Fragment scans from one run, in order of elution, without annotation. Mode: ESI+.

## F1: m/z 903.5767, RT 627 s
183.915:19 226.951:100 291.221:16 294.935:19 362.925:61 405.305:16 430.918:19 492.257:16 498.895:20 506.242:16 565.247:41 566.239:31 566.905:21 570.383:20 589.496:19 592.272:17 593.266:34 594.298:19 624.253:35 625.261:85 626.256:27 627.279:18 634.859:36 675.311:29 702.860:38 703.344:20 770.866:41 901.553:93

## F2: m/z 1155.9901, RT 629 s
158.962:7 189.095:5 226.952:11 232.106:5 263.158:6 291.119:5 301.206:5 362.921:5 494.556:5 564.470:5 569.384:6 579.373:5 589.478:100 589.676:5 590.483:32 591.484:19 592.494:10 593.966:5 600.094:5 608.750:5 611.489:5 616.455:7 634.871:6 770.859:7 823.754:5 873.339:6 913.651:5 1154.204:5

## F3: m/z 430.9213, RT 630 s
105.070:3 130.959:2 135.174:2 137.057:2 145.099:2 148.893:2 158.965:13 219.135:2 226.953:100 227.953:5 228.962:4 230.943:3 252.875:9 287.983:3 292.908:3 294.932:4 294.959:3 315.073:3 320.867:3 360.103:2 365.273:3 388.844:4 397.354:3 428.179:2 428.241:6 428.300:5 429.329:2 429.379:12

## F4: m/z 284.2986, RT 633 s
99.114:5 192.093:6 215.886:5 225.911:4 266.281:6 280.327:5 282.284:5 284.295:100

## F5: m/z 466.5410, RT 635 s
95.086:4 155.109:5 158.972:4 216.272:5 219.094:4 220.097:4 225.140:4 230.774:4 242.285:7 329.263:3 330.912:4 331.832:4 341.334:4 362.915:4 399.282:4 425.257:4 427.287:4 432.271:5 463.493:3 463.930:4 466.536:100

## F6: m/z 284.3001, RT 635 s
111.083:12 115.961:9 148.937:9 156.996:12 217.075:8 248.861:10 254.825:7 282.230:12 282.273:9 284.297:100

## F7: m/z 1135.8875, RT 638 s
158.965:7 198.954:6 226.950:33 227.955:6 300.865:7 362.926:9 423.256:6 456.857:7 457.262:10 487.738:7 566.891:24 569.381:66 569.467:7 570.284:6 570.385:42 570.517:7 571.385:7 573.130:7 589.088:6 589.485:100 590.487:37 591.206:7 591.471:14 592.533:7 592.826:9 638.363:6 639.057:6 685.450:6

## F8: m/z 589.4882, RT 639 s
135.050:1 230.904:1 305.131:1 371.059:1 386.895:1 424.313:1 430.848:1 446.678:1 450.367:1 456.842:1 518.349:1 519.369:1 520.440:1 522.472:1 524.822:1 542.877:1 551.827:1 554.514:1 565.550:1 570.882:1 571.544:1 586.481:1 587.350:1 587.541:1 587.651:1 587.716:1 587.852:1 589.482:100

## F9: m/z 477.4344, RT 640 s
158.967:20 158.992:28 197.083:20 224.107:31 227.163:22 276.968:21 281.905:26 354.437:23 389.173:31 411.197:24 424.046:27 441.318:22 462.220:21 474.457:21 474.802:24 475.322:100 475.472:21 477.440:63

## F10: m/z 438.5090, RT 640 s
106.064:67 186.882:78 204.156:75 242.289:67 242.919:69 243.279:64 283.786:96 300.944:100 301.176:44 311.002:85 315.158:91 351.688:80 358.699:85 371.159:84 409.496:73 416.705:67

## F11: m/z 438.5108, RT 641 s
159.080:31 179.184:31 205.192:32 237.216:26 284.336:28 301.168:31 301.206:29 304.049:36 320.876:26 326.260:33 369.833:26 371.170:100 419.406:31 420.985:26

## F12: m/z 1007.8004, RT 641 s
186.879:9 195.176:8 226.950:24 309.162:8 362.937:7 398.073:9 418.832:7 430.914:19 431.278:7 440.189:8 441.298:100 442.299:19 443.296:11 446.892:8 456.853:7 466.526:7 467.539:10 581.028:8 585.479:7 589.477:52 590.484:26 591.490:8 634.876:12 634.961:7 731.347:13 872.781:8 1004.610:9 1004.766:8

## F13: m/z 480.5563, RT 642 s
76.976:15 187.939:12 242.928:10 244.291:11 258.264:13 288.929:10 309.134:11 333.164:10 344.144:12 348.872:10 352.790:13 356.768:9 362.906:9 397.001:12 401.181:12 414.274:11 415.211:11 421.116:12 437.355:11 441.296:100 442.299:32 445.266:10 460.933:12 477.262:13 477.352:11 477.435:39 478.336:10 478.433:21

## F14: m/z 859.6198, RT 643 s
75.906:8 158.965:18 159.967:7 171.011:9 184.890:7 199.147:7 226.812:7 226.951:52 294.936:23 316.166:7 320.865:11 362.924:10 367.174:7 406.388:8 421.235:8 430.980:7 441.295:100 441.407:8 442.301:25 444.309:7 487.390:11 494.565:7 569.314:7 573.429:9 590.485:9 661.817:8 840.648:7 859.612:7

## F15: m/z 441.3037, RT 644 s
164.932:1 208.938:1 225.845:1 241.876:1 260.882:1 270.752:1 280.900:1 286.141:1 306.899:1 307.909:1 315.158:1 316.162:1 325.836:1 328.215:1 343.163:1 344.669:1 360.318:1 371.173:1 372.172:1 372.894:1 375.250:1 388.709:1 408.372:1 417.668:1 438.501:12 439.278:4 439.506:6 441.298:100

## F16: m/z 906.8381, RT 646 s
158.965:22 169.842:8 226.951:100 228.952:9 233.184:10 362.921:33 377.168:9 422.244:9 430.920:18 445.257:9 480.548:9 494.561:9 495.584:11 498.895:12 514.373:10 555.236:15 593.248:9 607.254:10 625.270:14 626.277:22 634.269:9 634.879:12 654.387:10 675.319:10 770.845:21 902.543:11 903.562:20 904.575:10

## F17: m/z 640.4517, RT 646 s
226.950:8 282.273:10 288.879:9 295.191:8 362.926:9 388.128:8 457.255:6 504.856:8 504.897:10 517.393:8 523.441:9 528.792:9 558.819:8 567.212:8 569.378:28 570.368:13 570.401:16 571.380:6 606.386:10 609.463:11 611.450:10 621.452:9 637.517:7 638.375:7 640.443:100

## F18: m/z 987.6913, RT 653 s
139.146:7 158.970:7 226.956:20 230.164:7 294.950:6 295.188:7 315.166:19 338.193:6 362.933:7 372.164:6 430.922:10 438.507:8 441.299:100 441.365:6 442.303:35 443.299:7 475.299:6 569.382:43 570.379:23 571.387:7 573.745:6 709.357:7 710.357:7 718.829:7 728.762:6 888.322:8 919.782:6 922.791:6

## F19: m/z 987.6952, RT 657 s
226.953:28 231.059:10 362.924:11 424.846:12 424.916:9 430.936:15 438.492:11 441.297:100 442.305:58 442.373:9 443.292:10 463.261:9 498.905:11 527.270:10 567.265:10 569.383:83 570.384:32 570.878:11 573.464:11 589.463:11 637.382:10 649.339:16 709.354:32 710.370:10 711.374:14 984.743:12 985.688:13 985.736:10

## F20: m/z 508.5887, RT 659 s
144.906:3 206.884:3 226.950:8 226.974:3 227.965:4 257.301:3 347.298:3 371.164:4 372.175:4 378.121:3 405.779:3 419.339:3 440.166:4 440.341:3 440.985:3 441.298:75 442.298:20 443.311:6 462.076:4 464.222:3 476.303:3 492.528:4 494.155:3 498.812:3 505.300:3 506.152:4 506.446:4 508.583:100

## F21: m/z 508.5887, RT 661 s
140.960:13 170.866:11 226.952:33 242.128:11 256.266:10 284.831:15 292.296:13 305.168:12 306.900:13 346.801:10 348.126:12 356.753:12 370.278:17 373.121:16 407.135:11 437.175:15 441.297:100 442.305:21 443.313:13 462.970:18 466.811:12 492.559:14 505.524:12 506.335:11 506.379:12 506.460:11 506.548:20 506.590:10

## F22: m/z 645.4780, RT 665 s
211.049:11 226.953:26 241.196:9 395.272:11 407.275:8 421.306:9 441.292:9 477.359:11 478.363:10 508.956:8 518.389:34 519.394:16 529.381:11 548.409:12 554.709:8 559.396:27 560.408:19 579.476:9 599.422:11 600.415:10 627.457:21 628.462:19 629.471:9 642.406:13 643.411:10 643.453:8 643.530:10 645.470:100

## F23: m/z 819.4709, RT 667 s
129.118:9 141.017:6 158.964:16 162.107:7 175.030:6 184.982:7 223.089:8 226.951:100 239.084:8 279.141:7 293.170:6 326.922:7 379.239:8 447.911:10 454.299:7 465.319:7 494.548:6 524.403:7 539.436:9 565.417:7 573.520:9 580.467:6 651.509:6 749.997:7 770.837:7 775.536:8 815.672:6 816.943:7

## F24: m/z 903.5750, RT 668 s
226.949:9 362.926:7 447.213:8 459.215:11 460.217:9 473.229:13 487.249:10 488.245:9 515.244:34 516.242:16 547.265:8 575.264:74 576.269:27 577.274:15 591.262:15 593.269:14 625.259:8 660.292:11 661.300:85 662.308:25 663.304:9 869.552:11 871.529:12 872.504:8 885.551:9 887.548:8 901.544:9 903.563:100

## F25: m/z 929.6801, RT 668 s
349.198:64 362.920:41 388.860:37 389.223:48 391.296:31 447.233:50 462.257:47 546.346:31 553.213:34 561.276:41 561.412:62 562.422:46 571.238:38 605.287:35 630.241:43 631.371:42 643.450:100 644.455:67 659.399:37 672.438:43 687.434:35 744.505:32 786.546:39 908.533:45 911.669:39 913.658:33 926.552:71 926.661:33

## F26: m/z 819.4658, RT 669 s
158.963:31 158.987:8 167.168:7 206.926:8 226.952:100 227.951:18 307.216:8 307.261:9 353.101:7 353.235:8 365.195:6 385.306:7 402.206:8 407.263:8 413.343:9 511.412:8 549.416:6 559.394:6 578.201:8 589.498:7 604.432:7 615.498:17 616.500:18 688.471:6 789.629:9 816.499:8 816.658:6 817.612:6

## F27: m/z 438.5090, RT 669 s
91.977:4 132.141:4 163.074:4 220.056:4 264.753:4 287.116:5 301.172:4 308.330:3 315.147:4 324.218:4 325.682:4 333.193:5 371.160:5 395.231:4 410.459:4 420.120:4 424.710:5 434.653:4 435.654:4 436.444:3 438.503:100

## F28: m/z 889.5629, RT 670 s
158.965:48 226.951:100 294.940:91 296.941:9 441.297:14 529.345:13 531.377:10 551.230:20 552.223:13 593.299:12 608.262:17 609.260:12 610.246:24 610.324:10 611.248:55 612.261:18 615.496:21 644.931:9 785.568:13 786.557:10 834.007:11 845.343:10 885.561:9 885.625:13 886.648:11 887.565:18 887.646:28 889.551:51

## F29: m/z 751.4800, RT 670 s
156.986:6 158.961:4 160.968:7 161.014:4 258.146:5 294.959:5 325.212:5 339.680:4 354.651:7 477.114:4 495.301:4 495.376:6 515.760:6 545.677:5 615.495:100 616.418:5 616.501:56 616.573:6 617.492:15 618.505:5 619.856:5 668.490:5 683.284:5 688.596:5 711.359:5 748.546:5 748.834:6 749.511:8

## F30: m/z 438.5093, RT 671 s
194.179:2 210.091:2 222.017:2 281.882:3 285.237:2 298.033:2 299.120:2 316.159:2 320.074:2 320.951:2 348.965:2 349.065:2 358.183:2 359.001:2 361.752:2 363.393:2 371.164:4 375.883:2 385.948:2 393.472:2 394.997:2 406.191:2 411.221:2 415.454:2 419.403:2 422.760:2 436.480:2 438.503:100

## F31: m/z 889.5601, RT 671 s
158.964:45 226.951:100 263.127:11 279.210:12 281.204:11 294.792:11 294.938:100 347.171:10 366.202:10 431.199:11 505.345:10 511.371:10 520.885:11 549.274:12 551.009:12 551.234:30 552.235:24 553.455:10 609.250:14 610.246:22 611.255:73 612.256:34 613.248:17 615.483:15 729.546:11 785.555:23 887.570:20 887.654:33

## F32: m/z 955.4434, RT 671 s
130.093:7 158.967:25 177.886:9 226.952:100 227.961:9 362.923:59 363.928:9 369.171:8 402.242:8 413.282:6 435.309:10 478.328:6 491.106:9 491.333:11 492.328:10 537.224:7 601.305:7 613.415:8 615.412:6 659.244:6 660.277:6 673.393:6 701.431:8 702.528:6 715.468:6 729.479:11 953.543:6 953.665:12

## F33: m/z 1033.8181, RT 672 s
158.972:7 226.949:6 295.110:8 334.258:7 354.048:8 362.937:8 389.243:8 437.854:6 439.172:7 441.184:6 441.296:68 442.301:12 443.304:6 498.884:8 525.275:7 570.369:10 581.297:6 587.128:6 615.493:100 615.817:6 616.499:44 617.133:9 617.512:8 618.494:7 655.406:7 821.558:6 857.572:6 1031.720:9

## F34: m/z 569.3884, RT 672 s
158.961:20 226.953:100 227.959:14 254.279:15 294.943:46 312.218:17 339.306:14 345.131:15 362.933:40 363.945:19 364.931:16 382.102:21 400.950:16 407.397:14 430.910:64 431.919:16 456.844:19 472.305:14 510.572:15 549.478:17 550.500:14 566.360:16 566.479:50 566.623:64 567.277:16 567.477:33 567.583:16 567.621:23

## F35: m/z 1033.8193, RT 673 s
305.140:9 327.186:7 379.178:6 381.270:8 383.192:7 388.211:7 427.126:7 427.291:7 441.297:50 442.298:33 443.265:6 443.300:10 444.121:7 465.019:7 482.259:8 505.309:6 606.343:6 615.495:100 616.498:57 617.502:13 618.527:6 621.538:7 909.603:7 916.417:6 971.498:7 992.686:7 1029.744:9 1030.644:7

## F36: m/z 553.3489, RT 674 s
158.962:8 207.070:6 254.290:14 282.334:8 298.364:6 328.357:6 441.210:4 441.309:8 442.213:11 443.232:6 457.359:6 459.209:6 459.243:5 465.526:6 482.276:6 497.281:100 498.285:16 512.512:6 513.413:6 550.620:18 551.336:11 551.381:7

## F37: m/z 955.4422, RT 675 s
158.965:40 159.043:9 161.117:8 226.953:100 227.956:9 285.160:9 322.254:8 339.105:10 349.190:10 358.323:13 362.135:10 362.926:56 363.071:8 491.335:23 506.115:8 531.244:10 533.343:9 547.078:8 570.408:9 607.290:8 644.450:8 645.498:9 657.525:12 659.546:9 712.299:9 712.524:8 879.629:10 913.733:9

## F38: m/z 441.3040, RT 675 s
140.056:1 155.165:1 173.056:1 201.788:1 226.947:2 238.748:1 238.905:1 252.792:1 264.070:1 282.972:1 306.881:1 306.909:2 315.155:3 316.158:1 316.197:1 326.113:1 329.819:1 337.380:1 338.796:2 341.785:1 360.307:2 371.162:2 372.164:1 375.655:1 438.421:1 438.503:31 439.504:26 441.298:100

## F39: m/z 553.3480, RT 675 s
218.014:5 253.067:6 270.290:4 327.272:4 385.353:5 389.420:4 441.212:11 441.293:5 443.218:4 443.692:4 444.233:5 450.878:8 460.224:4 472.980:5 497.158:4 497.281:100 498.175:7 498.281:43 499.280:10 508.338:5 512.312:5 515.296:5 516.280:5 521.535:6 550.322:6 550.632:11 551.387:6 551.631:7

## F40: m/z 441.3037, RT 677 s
175.059:1 181.115:2 208.869:2 214.254:2 223.235:1 236.968:2 258.162:1 260.929:1 264.293:1 291.051:1 296.205:1 310.227:1 315.156:3 330.813:1 335.748:1 357.351:1 364.790:2 371.028:1 371.166:2 382.954:2 394.029:1 438.258:1 438.392:2 438.503:33 439.150:1 439.380:1 439.509:20 441.298:100

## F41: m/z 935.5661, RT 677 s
465.226:24 476.254:28 480.249:26 493.204:29 503.244:44 504.245:49 506.257:37 519.239:25 527.212:29 534.261:56 535.259:50 536.240:29 536.273:26 551.217:33 551.260:29 552.226:32 553.248:24 578.282:24 579.260:100 580.259:34 585.265:26 599.471:25 606.285:24 638.260:32 667.268:33 917.539:35 933.531:50 933.579:29

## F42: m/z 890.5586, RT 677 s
158.966:39 205.186:10 226.952:100 294.939:56 296.940:11 362.922:15 405.225:10 469.325:11 533.264:12 551.226:33 552.225:13 601.417:17 609.274:15 610.240:16 611.250:32 612.245:16 613.253:10 613.446:14 615.494:20 654.428:11 785.563:14 786.567:13 787.544:13 887.565:11 887.640:14 888.547:12 888.663:12 890.557:37

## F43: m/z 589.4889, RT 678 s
110.112:1 149.090:1 159.098:1 207.099:1 213.172:1 311.266:1 313.270:1 315.274:1 339.321:1 350.883:1 375.177:1 388.845:1 444.687:1 453.893:1 456.837:1 472.517:1 479.744:2 487.923:1 575.527:2 579.586:1 586.353:1 586.511:2 587.044:1 587.425:5 587.513:3 587.623:1 587.857:1 589.481:100

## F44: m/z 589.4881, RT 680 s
109.100:1 163.149:1 184.883:1 309.128:1 313.265:1 321.116:1 323.231:1 329.267:1 355.230:1 421.339:1 429.938:1 447.097:1 456.842:1 461.414:1 464.510:1 466.997:1 497.946:1 511.725:1 545.456:1 550.345:1 556.364:1 586.511:1 587.043:1 587.405:3 587.499:4 587.546:3 587.613:1 589.482:100

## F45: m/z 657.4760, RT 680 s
226.948:4 235.128:4 239.242:4 258.105:4 279.199:4 327.234:4 333.244:5 334.285:3 378.269:3 379.245:4 407.293:5 407.321:3 459.257:3 563.485:4 585.501:4 589.394:4 589.481:100 590.488:48 591.492:16 593.349:4 596.038:4 597.501:4 631.263:4 650.450:3 653.851:4 654.527:4 655.460:4 655.548:4

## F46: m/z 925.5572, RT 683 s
226.952:33 362.927:100 515.252:8 527.204:10 543.240:7 563.463:8 575.268:15 576.277:8 597.244:42 598.251:14 599.251:9 625.244:9 643.450:10 657.260:28 658.271:16 682.278:12 683.282:76 684.285:31 685.283:14 785.556:7 827.568:22 828.557:10 829.543:8 907.530:23 908.537:13 909.552:11 922.005:28 923.681:12

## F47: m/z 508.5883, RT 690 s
191.011:49 256.253:35 256.294:32 271.321:41 276.167:37 277.011:50 301.172:45 318.794:28 343.912:40 353.322:44 371.166:51 413.275:43 439.268:37 441.300:62 442.863:40 489.256:41 505.321:36 505.354:42 506.412:45 506.472:51 506.575:100

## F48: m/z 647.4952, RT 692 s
226.949:12 290.254:9 362.927:9 394.272:9 407.284:16 408.281:8 409.247:9 419.326:7 477.361:6 478.350:8 489.767:6 493.355:6 507.363:6 508.373:8 515.887:8 518.395:18 519.402:8 529.386:8 550.379:6 558.411:6 559.396:44 560.401:16 561.400:6 611.811:6 629.481:15 630.477:18 645.504:22 647.487:100

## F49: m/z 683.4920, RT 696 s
179.075:2 243.934:2 263.130:4 289.241:2 291.184:2 343.251:2 400.682:2 420.859:2 427.368:2 511.376:3 512.375:2 526.350:2 578.325:2 584.426:3 585.628:2 610.472:2 613.548:2 615.495:100 615.581:4 615.680:2 616.497:59 617.504:12 618.507:4 625.433:2 637.469:3 651.422:2 681.498:2 681.525:3

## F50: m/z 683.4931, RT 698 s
161.143:7 208.102:6 211.148:5 243.956:8 257.159:6 287.180:5 293.137:6 294.908:6 313.246:5 379.910:6 424.264:6 474.752:5 511.378:16 512.375:5 535.561:5 569.469:6 584.455:5 599.228:6 599.330:6 600.671:5 613.470:6 613.668:6 614.511:6 615.497:100 616.101:5 616.500:66 617.501:23 680.904:5

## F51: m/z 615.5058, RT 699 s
115.889:47 157.023:48 158.964:54 216.995:49 288.010:63 296.191:51 305.254:51 314.285:59 369.090:55 409.801:48 449.323:58 491.449:51 494.558:100 537.966:52 547.467:55 548.488:67 549.434:49 571.786:67 572.557:54 577.860:66 600.357:59 605.685:48 611.917:45 612.434:47 612.520:82 612.927:45 613.480:86 613.533:48

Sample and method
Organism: Cyanobacteria
Mass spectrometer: maXis
Preparation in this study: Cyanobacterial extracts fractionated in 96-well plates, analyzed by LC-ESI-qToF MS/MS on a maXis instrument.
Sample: method: LC-ESI-qToF MS/MS, maXis
Study: Cyanobacteria
